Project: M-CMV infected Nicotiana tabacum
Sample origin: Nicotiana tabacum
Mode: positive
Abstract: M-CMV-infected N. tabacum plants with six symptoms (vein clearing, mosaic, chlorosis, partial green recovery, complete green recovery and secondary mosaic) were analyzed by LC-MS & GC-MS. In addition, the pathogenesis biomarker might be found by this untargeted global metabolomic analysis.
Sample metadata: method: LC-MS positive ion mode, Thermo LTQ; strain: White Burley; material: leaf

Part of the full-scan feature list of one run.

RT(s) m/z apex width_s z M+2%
216 617.3 2.4e4 3 - -
216 297.2 2.3e4 4 - -
216 416.3 2.3e4 3 - -
216 331.4 2.1e4 4 - -
216 226.1 2.1e4 5 - -
216 616.2 2.0e4 3 - -
216 254.1 1.9e4 2 - -
216 579.2 1.8e4 4 - -
216 317.3 1.7e4 2 - -
216 609.2 1.7e4 2 - -
216 779.7 1.7e4 5 - -
216 363.2 1.2e4 4 - -
216 342.9 1.1e4 2 - -
216 371.3 1.0e4 4 - -
217 413.3 5.4e4 2 1 -
217 376.5 3.4e4 2 - -
217 82.8 3.3e4 5 - -
217 347.3 3.2e4 2 - -
217 450.4 2.8e4 4 - -
217 444.4 2.0e4 4 - -
217 499.2 1.8e4 2 - -
217 340.2 1.8e4 2 - -
217 418.4 1.7e4 3 - -
217 714.5 1.5e4 4 1 -
217 460.0 1.4e4 3 - -
217 433.4 1.2e4 2 - -
217 458.1 1.2e4 4 - -
217 610.5 4.6e4 4 - -
217 405.1 3.0e4 2 - -
217 330.2 2.5e4 2 - -
217 519.4 2.3e4 2 - -
217 487.4 2.3e4 2 - -
217 310.1 1.9e4 2 - -
217 227.1 1.8e4 4 - -
217 436.4 1.6e4 2 - -
217 451.0 1.6e4 2 - -
217 461.7 1.2e4 1 - -
217 539.7 1.1e4 4 - -
217 805.4 1.1e4 1 - -
217 592.6 1.1e4 2 - -
